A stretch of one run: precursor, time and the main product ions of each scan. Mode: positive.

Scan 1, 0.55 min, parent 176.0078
strong (>30%): 95.008
medium (5-30%): 77.002 86.004 86.994 94.979 95.996 104.012 116.003 117.059 125.010

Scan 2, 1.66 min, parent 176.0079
strong (>30%): 86.003 95.009 104.014 116.005
medium (5-30%): 77.982 86.995 107.004 125.011 129.017 146.003

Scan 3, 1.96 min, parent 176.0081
strong (>30%): 95.011 104.013
medium (5-30%): 86.005 86.996 95.986 96.007 107.000 116.005 125.011 146.007

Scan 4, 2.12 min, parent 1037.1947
strong (>30%): 287.056 463.089
medium (5-30%): 288.059 464.090

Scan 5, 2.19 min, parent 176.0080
strong (>30%): 95.010 104.016 116.006 125.010
medium (5-30%): 79.026 86.006 95.999 96.064 105.011 136.997

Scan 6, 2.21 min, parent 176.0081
strong (>30%): 95.009 104.015 116.007 125.011
medium (5-30%): 81.016 86.002 86.993 92.005 102.953 118.000

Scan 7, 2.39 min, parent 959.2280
strong (>30%): 287.055
medium (5-30%): 288.058 480.123 481.128
weak (<5%): 289.057

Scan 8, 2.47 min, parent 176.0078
strong (>30%): 86.004 95.009 104.010 116.005
medium (5-30%): 77.000 95.998 96.997 107.001 109.986 125.013

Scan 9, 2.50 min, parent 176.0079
strong (>30%): 95.009 104.012 116.005
medium (5-30%): 86.003 86.996 96.000 125.010 127.008 146.006 147.007

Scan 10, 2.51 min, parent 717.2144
strong (>30%): 123.044 143.106 283.060 447.107 475.105 501.153 519.167 547.160 681.203 717.215

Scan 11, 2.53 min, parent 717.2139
strong (>30%): 125.096 143.107 283.056 299.052 447.106 475.102 501.160 519.168 547.164 627.151

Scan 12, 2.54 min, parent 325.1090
strong (>30%): 175.039 247.096
medium (5-30%): 147.039 148.054 176.046 186.069 213.055 229.086 248.098
weak (<5%): 217.011

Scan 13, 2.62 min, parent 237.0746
strong (>30%): 151.037 159.798 163.039 164.046 207.028
medium (5-30%): 106.020 165.030 179.032 191.036 192.045

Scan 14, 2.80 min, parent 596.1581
strong (>30%): 224.010 225.015 309.075 310.077
medium (5-30%): 242.025 310.174 311.082
weak (<5%): 191.029 226.020 243.023

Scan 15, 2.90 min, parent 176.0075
strong (>30%): 86.003 95.008 104.010 116.005 146.009
medium (5-30%): 96.001 96.996 118.002 125.012 138.145

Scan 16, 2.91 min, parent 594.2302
strong (>30%): 203.034 289.108 309.076
medium (5-30%): 204.035 205.049 221.083 269.075 271.101 311.088 496.106

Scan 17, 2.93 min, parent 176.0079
strong (>30%): 95.009 104.015
medium (5-30%): 76.999 77.989 95.996 97.996 113.023 116.006 125.012 146.003

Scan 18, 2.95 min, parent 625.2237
strong (>30%): 147.045
medium (5-30%): 119.050 148.048 257.079 275.093 299.094 479.197 541.172 542.171 625.230

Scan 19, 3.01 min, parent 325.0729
strong (>30%): 217.016 232.038 247.062
medium (5-30%): 161.023 189.018 218.019 235.024 248.064
weak (<5%): 79.021 143.014

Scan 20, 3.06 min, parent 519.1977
strong (>30%): 131.049 137.059 190.028 205.050
medium (5-30%): 103.054 177.055 189.088 206.053 225.092 271.094

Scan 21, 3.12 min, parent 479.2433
strong (>30%): 163.038 203.180 401.233
medium (5-30%): 79.021 147.116 161.132 163.148 221.190 365.210 402.235

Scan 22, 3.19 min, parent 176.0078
strong (>30%): 95.008 104.014
medium (5-30%): 86.003 116.003 125.010 146.003
weak (<5%): 95.995

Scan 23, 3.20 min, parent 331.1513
strong (>30%): 203.034 219.026 331.154
medium (5-30%): 83.047 160.050 161.064 217.043 257.084 271.095 275.088

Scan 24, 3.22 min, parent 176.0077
strong (>30%): 95.008 104.014
medium (5-30%): 77.986 86.001 86.992 96.013 97.009 116.007 125.009 146.006

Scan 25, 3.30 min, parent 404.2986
strong (>30%): 81.072 91.054 93.071 95.090 97.065 149.132 269.172 270.176 277.220 351.252

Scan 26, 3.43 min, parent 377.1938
strong (>30%): 203.035 217.049 377.197
medium (5-30%): 189.055 218.057 231.063 232.073 303.129 321.134 335.148

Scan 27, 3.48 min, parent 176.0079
strong (>30%): 86.003 95.008 104.015 116.007 125.011
medium (5-30%): 86.031 86.998 95.998 105.010 146.008

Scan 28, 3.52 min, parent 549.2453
strong (>30%): 219.066 233.081 275.128
medium (5-30%): 191.070 205.085 220.069 234.085 276.132
weak (<5%): 174.068 177.088

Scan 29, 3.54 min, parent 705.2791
strong (>30%): 303.109 431.160 431.666
medium (5-30%): 117.876 193.049 276.128 283.104 294.090 304.113 312.112

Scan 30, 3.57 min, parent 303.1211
strong (>30%): 162.031 205.049 219.065 261.110
medium (5-30%): 146.033 158.069 161.061 176.048 177.057 206.056

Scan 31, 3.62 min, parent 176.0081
strong (>30%): 86.002 95.009 104.012 116.007 125.009
medium (5-30%): 87.004 96.000 107.000 113.017 146.007

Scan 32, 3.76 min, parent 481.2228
strong (>30%): 139.074 151.075 169.087 181.087 195.100 202.099 217.123 235.133
medium (5-30%): 186.103 385.198

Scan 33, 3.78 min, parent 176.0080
strong (>30%): 95.009 104.015
medium (5-30%): 77.990 86.000 87.991 95.089 95.997 99.003 116.006 125.011

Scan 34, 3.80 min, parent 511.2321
strong (>30%): 169.090 181.086 216.112 247.135
medium (5-30%): 138.061 163.075 173.098 195.102 232.109 265.147

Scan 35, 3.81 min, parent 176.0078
strong (>30%): 95.009 104.014
medium (5-30%): 76.993 77.909 86.005 109.988 116.005 137.000 146.008 170.101

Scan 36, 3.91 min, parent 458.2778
strong (>30%): 458.279
weak (<5%): 109.068 121.066 121.098 236.061 285.100 315.156 319.281 320.091 411.030

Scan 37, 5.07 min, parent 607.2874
strong (>30%): 607.287
medium (5-30%): 460.223 461.231 505.222 519.236 547.268 548.268
weak (<5%): 431.190 447.215 459.212

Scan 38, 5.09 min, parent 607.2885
strong (>30%): 607.293
medium (5-30%): 445.202 447.219 460.227 461.234 505.224 547.273
weak (<5%): 459.220 462.242 548.277

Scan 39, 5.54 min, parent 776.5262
strong (>30%): 157.101 282.315 658.468 776.534
medium (5-30%): 159.117 298.308 368.316 370.337 526.427 527.427

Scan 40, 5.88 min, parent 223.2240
strong (>30%): 91.054 108.088 149.134 150.136
medium (5-30%): 80.053 81.072 105.067 106.074 107.083 136.120

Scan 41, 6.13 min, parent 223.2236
strong (>30%): 107.085 149.133 150.138 206.200
medium (5-30%): 82.072 92.056 93.072 94.072 109.097 121.104

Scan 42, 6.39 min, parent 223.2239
strong (>30%): 91.055 94.073 150.137
medium (5-30%): 81.069 93.070 107.086 108.084 110.104 121.099 136.122

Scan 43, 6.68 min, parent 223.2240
strong (>30%): 79.054 149.134 150.135 206.207
medium (5-30%): 81.069 93.069 95.086 96.050 107.087 122.103

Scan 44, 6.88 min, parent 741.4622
strong (>30%): 439.203 495.268 551.331 607.393 663.457
medium (5-30%): 327.080 383.143 496.270 608.398 664.459

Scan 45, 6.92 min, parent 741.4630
strong (>30%): 383.146 439.212 495.275 551.338 607.403 663.469
medium (5-30%): 327.083 496.276 608.406 664.471

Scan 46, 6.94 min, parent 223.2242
strong (>30%): 150.137
medium (5-30%): 93.055 95.085 105.069 107.086 108.092 110.107 120.092 121.103 149.135

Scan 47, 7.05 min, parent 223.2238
strong (>30%): 93.067 150.134 206.195
medium (5-30%): 79.052 80.055 107.082 109.067 123.115 135.116 149.126

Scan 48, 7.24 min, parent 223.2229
strong (>30%): 94.072 105.069 108.085 109.099 124.119 149.126 150.132
medium (5-30%): 92.055 106.071 107.081

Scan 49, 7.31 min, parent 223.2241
strong (>30%): 150.133 206.196
medium (5-30%): 81.066 84.090 92.058 105.044 105.067 107.083 110.102 149.129

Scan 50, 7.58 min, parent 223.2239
strong (>30%): 91.053 107.083 122.103 149.133 150.139 206.200
medium (5-30%): 79.055 94.072 108.085 124.120

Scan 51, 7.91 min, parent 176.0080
strong (>30%): 86.004 95.009 104.015 116.006
medium (5-30%): 86.993 95.998 125.011 146.008
weak (<5%): 105.014 107.001

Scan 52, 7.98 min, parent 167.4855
strong (>30%): 100.001 101.998
medium (5-30%): 84.981 88.019 90.995 101.005 108.016 138.020 138.994 155.025

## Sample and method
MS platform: Maxis II HD Bruker q-TOF
This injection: run type: standard
Dataset: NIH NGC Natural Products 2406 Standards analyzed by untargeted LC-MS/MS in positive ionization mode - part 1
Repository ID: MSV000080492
